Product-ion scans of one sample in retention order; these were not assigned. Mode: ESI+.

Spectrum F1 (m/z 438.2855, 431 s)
{89.0622, 100}|{111.1209, 38}|{133.0904, 47}|{134.0878, 49}|{177.1217, 37}|{188.1058, 44}|{210.1172, 57}|{211.1171, 54}|{265.1670, 46}|{329.1837, 47}|{329.2761, 46}|{330.1621, 38}|{362.1666, 50}|{383.1823, 43}|{427.2921, 38}|{428.2888, 38}|{435.7893, 40}|{438.2883, 100}

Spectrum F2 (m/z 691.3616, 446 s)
{223.0425, 8}|{239.0903, 14}|{283.0974, 9}|{309.0761, 8}|{309.1181, 7}|{313.2635, 10}|{333.3057, 8}|{365.1351, 8}|{377.1934, 9}|{415.2574, 11}|{509.1651, 8}|{522.9540, 8}|{571.4210, 15}|{572.4106, 11}|{591.4239, 12}|{644.3423, 7}|{676.5052, 10}|{691.3677, 100}

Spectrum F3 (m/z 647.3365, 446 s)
{117.0869, 15}|{237.0684, 17}|{250.2223, 23}|{265.1077, 13}|{268.1905, 17}|{283.0873, 23}|{309.1356, 22}|{317.1279, 18}|{347.2498, 16}|{353.0294, 20}|{368.1322, 22}|{451.3055, 17}|{527.3904, 23}|{528.4111, 16}|{529.3904, 17}|{567.4396, 15}|{644.0289, 15}|{647.3400, 100}

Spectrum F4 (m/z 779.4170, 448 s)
{284.7312, 16}|{367.1199, 15}|{380.7051, 15}|{408.8858, 15}|{411.2974, 15}|{445.9269, 14}|{450.2774, 18}|{479.2099, 17}|{479.3276, 17}|{547.3499, 19}|{659.4559, 21}|{659.4929, 21}|{660.5834, 23}|{661.3514, 17}|{661.9917, 15}|{679.4635, 14}|{680.4830, 14}|{779.4146, 100}

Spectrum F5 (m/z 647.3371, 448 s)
{284.8824, 11}|{310.1339, 15}|{319.7679, 10}|{365.1384, 21}|{405.2375, 14}|{436.3195, 12}|{476.1457, 10}|{497.7479, 13}|{502.3168, 17}|{527.3884, 23}|{534.7504, 10}|{543.3922, 10}|{567.4536, 16}|{571.2836, 12}|{580.8334, 12}|{581.8129, 11}|{631.7306, 11}|{647.3424, 100}

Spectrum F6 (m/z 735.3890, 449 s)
{191.1112, 19}|{265.0989, 11}|{269.0694, 12}|{331.1724, 12}|{417.3310, 11}|{455.9387, 13}|{591.3752, 17}|{615.4426, 24}|{616.4626, 28}|{633.4825, 12}|{634.4618, 23}|{635.4649, 21}|{636.4926, 13}|{683.7785, 15}|{690.4185, 12}|{694.8735, 12}|{700.8024, 11}|{735.3918, 100}

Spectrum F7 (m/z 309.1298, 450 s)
{127.1087, 8}|{132.0664, 9}|{161.0986, 9}|{246.2169, 8}|{249.1473, 8}|{262.1826, 7}|{269.1188, 11}|{276.8708, 8}|{286.0517, 5}|{286.7595, 5}|{297.2438, 6}|{307.1619, 8}|{309.1317, 100}

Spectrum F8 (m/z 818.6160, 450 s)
{133.0983, 20}|{151.1466, 16}|{177.1103, 30}|{177.1405, 21}|{207.0228, 19}|{251.9022, 17}|{467.8073, 18}|{517.3336, 16}|{536.7219, 20}|{664.9658, 16}|{721.4504, 20}|{721.5043, 46}|{722.5166, 20}|{814.5616, 18}|{815.5168, 16}|{816.0458, 23}|{816.4725, 24}|{818.6166, 100}

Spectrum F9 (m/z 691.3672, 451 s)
{159.1205, 20}|{284.2761, 21}|{331.1946, 19}|{336.2660, 19}|{349.2695, 17}|{353.1359, 25}|{391.2868, 15}|{449.2750, 17}|{543.2654, 12}|{571.3727, 15}|{571.4169, 17}|{589.4212, 16}|{590.4805, 16}|{611.3543, 14}|{611.4764, 16}|{612.4529, 23}|{689.4379, 20}|{691.3714, 100}

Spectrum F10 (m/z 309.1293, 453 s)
{159.0198, 8}|{218.8665, 10}|{258.8651, 10}|{268.2665, 9}|{290.8881, 13}|{291.1871, 11}|{305.0501, 12}|{307.1476, 22}|{309.1299, 100}

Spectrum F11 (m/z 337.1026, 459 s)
{115.0981, 10}|{146.1665, 4}|{168.1242, 21}|{209.1884, 16}|{296.3304, 12}|{335.2106, 12}|{337.1027, 100}

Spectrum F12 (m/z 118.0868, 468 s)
{118.0859, 100}|{118.1130, 18}

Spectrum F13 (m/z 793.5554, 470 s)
{133.0864, 22}|{232.2035, 11}|{234.1771, 13}|{303.9760, 11}|{318.0123, 15}|{425.2235, 13}|{454.7059, 13}|{484.2294, 14}|{490.7457, 15}|{546.6253, 13}|{623.4464, 12}|{732.8711, 16}|{733.5020, 15}|{750.9992, 15}|{754.0366, 13}|{789.5903, 14}|{790.6053, 13}|{793.5613, 100}

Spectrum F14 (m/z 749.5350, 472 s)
{101.1086, 13}|{133.0865, 17}|{177.1190, 14}|{233.1787, 10}|{272.8818, 11}|{371.8259, 10}|{459.2954, 9}|{463.2646, 13}|{557.3681, 13}|{563.3835, 6}|{586.2913, 8}|{629.4678, 10}|{649.4852, 13}|{745.6009, 11}|{746.1829, 8}|{746.4767, 10}|{747.4727, 9}|{749.5365, 100}

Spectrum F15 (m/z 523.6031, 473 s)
{207.0198, 41}|{276.8508, 68}|{327.1981, 100}|{355.1407, 54}|{388.8127, 38}|{392.2720, 46}|{438.7129, 30}|{480.9360, 46}|{521.5316, 41}|{523.6050, 78}

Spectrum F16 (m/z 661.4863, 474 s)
{87.0470, 12}|{117.0906, 10}|{175.1237, 8}|{199.1306, 13}|{208.9324, 9}|{233.1789, 12}|{335.0105, 12}|{337.1024, 21}|{361.0154, 7}|{430.2198, 9}|{439.2007, 8}|{463.2863, 8}|{487.1089, 8}|{506.3308, 8}|{521.3812, 8}|{659.4252, 8}|{659.9622, 12}|{661.4880, 100}

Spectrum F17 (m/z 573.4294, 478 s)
{87.0433, 15}|{115.0764, 15}|{221.0699, 12}|{232.9205, 11}|{239.9541, 9}|{310.2126, 13}|{334.7809, 11}|{337.1024, 8}|{453.3485, 13}|{454.3540, 11}|{487.1749, 8}|{493.4068, 18}|{511.4185, 13}|{549.9835, 11}|{570.4917, 5}|{571.2150, 9}|{573.4354, 100}

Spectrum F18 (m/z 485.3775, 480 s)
{115.1176, 23}|{149.0945, 23}|{226.0366, 14}|{237.2166, 11}|{346.7765, 5}|{347.3107, 12}|{406.3578, 19}|{444.2657, 5}|{448.4478, 20}|{464.0072, 21}|{467.3808, 11}|{482.3347, 17}|{483.3543, 17}|{483.3893, 15}|{485.3810, 100}

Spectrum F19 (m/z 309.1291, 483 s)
{90.9772, 12}|{162.9029, 9}|{195.1738, 11}|{258.8584, 6}|{259.8622, 8}|{275.2026, 8}|{309.1298, 100}

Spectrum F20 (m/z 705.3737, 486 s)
{184.8856, 17}|{190.8935, 16}|{286.0038, 18}|{336.7218, 11}|{363.0156, 20}|{377.2638, 15}|{383.3729, 17}|{388.7021, 24}|{399.2002, 17}|{449.3329, 25}|{489.8990, 18}|{517.9712, 11}|{585.4260, 19}|{586.4305, 17}|{586.7153, 13}|{625.4817, 15}|{664.5278, 14}|{705.3813, 100}

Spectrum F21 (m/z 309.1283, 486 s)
{165.0989, 7}|{193.0266, 11}|{194.1294, 7}|{307.1546, 9}|{309.1293, 100}

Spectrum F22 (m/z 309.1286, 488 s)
{156.1796, 2}|{237.1149, 7}|{239.8921, 8}|{257.2237, 9}|{265.1862, 9}|{293.1474, 4}|{307.2031, 6}|{309.1293, 100}

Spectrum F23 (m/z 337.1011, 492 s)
{110.0717, 22}|{304.1221, 14}|{335.2548, 8}|{337.1035, 100}

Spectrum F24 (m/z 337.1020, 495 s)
{319.2416, 22}|{335.3085, 15}|{337.1019, 100}

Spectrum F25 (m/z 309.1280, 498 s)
{136.0805, 72}|{249.1436, 59}|{258.8680, 100}|{268.8896, 76}|{293.2089, 52}

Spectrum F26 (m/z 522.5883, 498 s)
{131.0336, 2}|{176.9890, 10}|{196.8634, 8}|{233.9029, 5}|{258.2531, 9}|{268.2998, 9}|{298.3531, 10}|{299.3549, 9}|{320.8597, 12}|{324.9213, 10}|{467.3582, 10}|{479.7174, 7}|{496.1604, 12}|{515.7573, 8}|{522.5948, 100}

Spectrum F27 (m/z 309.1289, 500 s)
{162.9075, 16}|{200.8618, 15}|{220.8825, 19}|{225.1112, 18}|{236.8812, 27}|{281.1638, 16}|{290.8190, 10}|{309.1275, 100}

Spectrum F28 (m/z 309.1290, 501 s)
{133.0884, 13}|{156.9691, 11}|{171.0126, 12}|{202.0123, 8}|{288.0477, 7}|{291.8932, 6}|{307.1429, 8}|{309.1287, 100}

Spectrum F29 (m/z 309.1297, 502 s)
{138.1348, 15}|{162.0651, 13}|{218.8661, 13}|{285.8689, 11}|{289.1782, 9}|{292.8779, 7}|{307.1644, 9}|{309.1293, 100}

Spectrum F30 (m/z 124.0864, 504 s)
{123.0893, 25}|{124.0289, 13}|{124.0863, 100}|{124.1119, 17}

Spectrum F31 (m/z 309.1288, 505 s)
{127.1107, 19}|{162.9004, 10}|{167.1445, 16}|{179.1096, 23}|{193.1344, 15}|{202.8516, 22}|{251.8764, 22}|{306.6659, 7}|{307.1578, 15}|{309.1302, 100}

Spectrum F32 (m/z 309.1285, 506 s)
{109.0646, 12}|{201.8597, 10}|{207.1309, 9}|{242.8465, 10}|{265.0075, 14}|{268.3017, 8}|{292.1012, 11}|{292.9016, 9}|{307.1783, 6}|{309.1303, 100}

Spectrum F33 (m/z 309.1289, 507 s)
{85.0647, 9}|{162.9028, 6}|{174.9917, 14}|{240.0401, 13}|{291.1322, 11}|{306.6831, 7}|{309.1284, 100}

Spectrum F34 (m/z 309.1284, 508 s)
{193.1233, 12}|{244.9587, 10}|{258.8713, 8}|{272.1619, 7}|{290.8200, 4}|{309.1314, 100}

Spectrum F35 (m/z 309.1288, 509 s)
{100.0780, 8}|{184.8885, 11}|{274.0709, 10}|{293.1307, 12}|{307.1580, 7}|{309.1296, 100}

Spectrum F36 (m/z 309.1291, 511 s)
{99.0446, 22}|{173.0948, 19}|{176.1025, 18}|{256.8690, 18}|{288.9987, 11}|{309.1291, 100}

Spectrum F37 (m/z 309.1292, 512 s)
{123.0770, 10}|{218.8603, 7}|{227.0943, 7}|{231.8667, 10}|{235.8593, 5}|{258.8744, 10}|{265.1797, 9}|{282.8401, 8}|{307.1437, 9}|{307.1856, 13}|{309.1290, 100}

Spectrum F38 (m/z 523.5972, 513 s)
{167.9974, 52}|{173.1496, 27}|{190.9061, 47}|{215.0701, 36}|{224.9831, 31}|{249.1149, 30}|{262.8268, 25}|{270.3223, 59}|{298.3443, 78}|{326.9881, 30}|{412.7332, 39}|{440.0722, 22}|{442.3855, 48}|{465.0012, 36}|{509.3857, 47}|{519.3445, 28}|{522.0690, 33}|{523.5964, 100}

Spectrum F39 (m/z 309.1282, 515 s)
{293.2289, 16}|{307.2201, 9}|{309.1286, 100}

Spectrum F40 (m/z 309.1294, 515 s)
{162.9031, 8}|{223.1236, 8}|{293.1341, 7}|{293.8642, 10}|{307.1790, 9}|{309.1280, 100}

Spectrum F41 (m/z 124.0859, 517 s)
{123.0923, 17}|{123.9646, 17}|{124.0422, 15}|{124.0875, 100}

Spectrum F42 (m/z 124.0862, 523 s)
{123.0904, 8}|{123.1567, 12}|{124.0878, 100}|{124.1288, 8}

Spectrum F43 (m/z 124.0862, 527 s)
{123.0910, 12}|{124.0864, 100}

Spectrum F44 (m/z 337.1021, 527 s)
{111.1144, 11}|{151.0825, 18}|{215.0937, 15}|{303.1291, 7}|{306.7946, 10}|{321.2091, 13}|{335.1821, 14}|{337.0996, 100}

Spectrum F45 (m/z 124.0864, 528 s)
{96.0413, 16}|{124.0880, 100}

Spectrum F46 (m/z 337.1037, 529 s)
{109.0647, 21}|{111.0851, 19}|{162.9028, 12}|{191.9074, 17}|{251.0962, 13}|{296.9100, 13}|{303.1847, 8}|{335.1884, 26}|{337.1063, 100}

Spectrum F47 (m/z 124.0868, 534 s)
{123.0909, 16}|{124.0375, 7}|{124.0870, 100}

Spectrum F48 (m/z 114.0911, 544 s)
{96.0803, 21}|{114.0926, 100}

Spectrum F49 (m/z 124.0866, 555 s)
{123.0912, 17}|{124.0380, 23}|{124.0861, 100}|{124.1245, 4}|{124.1511, 5}

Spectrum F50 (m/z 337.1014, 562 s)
{82.9440, 17}|{137.0489, 4}|{223.0940, 15}|{237.1460, 9}|{312.0394, 17}|{320.2470, 11}|{335.1675, 11}|{335.2195, 21}|{337.1038, 100}

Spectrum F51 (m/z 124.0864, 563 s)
{123.0773, 16}|{124.0380, 8}|{124.0877, 100}|{124.1289, 4}

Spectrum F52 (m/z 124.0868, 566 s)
{123.0801, 12}|{123.1254, 6}|{123.9643, 5}|{124.0367, 10}|{124.0869, 100}

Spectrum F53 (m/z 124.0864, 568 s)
{123.0482, 16}|{123.0953, 21}|{123.9845, 6}|{124.0360, 9}|{124.0867, 100}|{124.1121, 7}

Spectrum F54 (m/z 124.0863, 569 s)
{107.0628, 8}|{124.0854, 100}

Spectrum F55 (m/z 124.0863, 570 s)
{122.9690, 10}|{123.0907, 17}|{123.9913, 7}|{124.0369, 13}|{124.0869, 100}

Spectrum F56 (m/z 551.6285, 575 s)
{115.0768, 42}|{175.1341, 62}|{243.1760, 32}|{281.0412, 26}|{298.3326, 43}|{298.3566, 46}|{309.1715, 41}|{321.2238, 41}|{327.2049, 28}|{377.1712, 30}|{446.7281, 26}|{465.3071, 20}|{548.6341, 30}|{551.6277, 100}

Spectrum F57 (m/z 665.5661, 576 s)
{115.1126, 20}|{116.9060, 22}|{148.0550, 19}|{157.1289, 26}|{173.1520, 21}|{221.1373, 24}|{233.1781, 26}|{233.9695, 23}|{273.2662, 24}|{291.2201, 21}|{302.8237, 22}|{352.2442, 26}|{493.0679, 20}|{499.9905, 22}|{517.3358, 20}|{662.5770, 20}|{662.7821, 29}|{665.5682, 100}

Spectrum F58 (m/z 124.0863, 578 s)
{123.0506, 12}|{123.0919, 34}|{123.9646, 7}|{124.0372, 7}|{124.0865, 100}

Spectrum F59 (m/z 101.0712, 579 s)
{100.7466, 16}|{101.0724, 100}|{101.0947, 24}

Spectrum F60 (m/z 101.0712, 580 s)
{100.1101, 13}|{101.0720, 100}

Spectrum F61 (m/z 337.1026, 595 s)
{218.9202, 19}|{219.1000, 27}|{219.9941, 13}|{278.9828, 12}|{279.1192, 9}|{292.2424, 9}|{335.1501, 20}|{335.2595, 15}|{337.1061, 100}

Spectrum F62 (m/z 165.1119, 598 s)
{95.0607, 29}|{125.1073, 22}|{134.9659, 26}|{148.0922, 24}|{149.0826, 14}|{165.1114, 100}

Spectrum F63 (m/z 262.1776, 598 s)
{159.1006, 13}|{161.0937, 12}|{164.1080, 8}|{189.0881, 13}|{191.1062, 13}|{217.1587, 10}|{219.1294, 12}|{219.9763, 10}|{243.1333, 10}|{244.8816, 9}|{245.1123, 10}|{262.1792, 100}

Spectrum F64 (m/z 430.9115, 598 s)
{90.9776, 15}|{146.0948, 15}|{158.8345, 16}|{158.9635, 46}|{226.9507, 100}|{226.9841, 13}|{227.0441, 20}|{227.9482, 9}|{280.8619, 12}|{297.9381, 21}|{309.9083, 11}|{314.0166, 9}|{327.1412, 9}|{339.9430, 16}|{362.9218, 14}|{376.2062, 11}|{409.9768, 16}|{429.2838, 10}

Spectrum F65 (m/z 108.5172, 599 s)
{76.9341, 17}|{84.9456, 24}|{86.9413, 34}|{88.0160, 26}|{89.0117, 28}|{90.9413, 33}|{91.0116, 23}|{94.9344, 22}|{96.9983, 41}|{98.0147, 100}|{98.9537, 30}|{102.0863, 41}|{106.0169, 45}

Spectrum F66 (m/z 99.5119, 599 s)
{84.9437, 45}|{87.9917, 27}|{88.0066, 50}|{89.0033, 42}|{97.0103, 100}|{97.9558, 52}|{97.9894, 35}|{98.0091, 63}

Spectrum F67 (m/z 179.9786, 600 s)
{76.9341, 14}|{88.9563, 14}|{99.0508, 14}|{114.9578, 17}|{115.9546, 14}|{116.9701, 21}|{117.9791, 15}|{126.9695, 15}|{130.9496, 14}|{132.9689, 28}|{143.9610, 28}|{150.9802, 20}|{156.9924, 15}|{158.9714, 25}|{161.9414, 26}|{161.9689, 44}|{163.9660, 16}|{179.9806, 100}

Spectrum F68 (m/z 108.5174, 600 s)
{74.9349, 29}|{88.0214, 67}|{88.9731, 24}|{89.0032, 49}|{90.9469, 33}|{91.0096, 80}|{92.0288, 41}|{97.0119, 90}|{98.0131, 94}|{99.0427, 18}|{100.0142, 100}|{100.9545, 67}

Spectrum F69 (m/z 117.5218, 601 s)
{98.9456, 100}|{99.9505, 100}|{101.0265, 92}

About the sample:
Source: Homo sapiens
MS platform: maXis
Preparation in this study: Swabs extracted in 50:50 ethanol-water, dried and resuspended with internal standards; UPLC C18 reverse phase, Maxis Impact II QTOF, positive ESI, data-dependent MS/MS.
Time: Week 3
Method: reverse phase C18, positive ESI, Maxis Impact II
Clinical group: healthy
Material: skin swab, armpit
Title: Lululemon clothes study
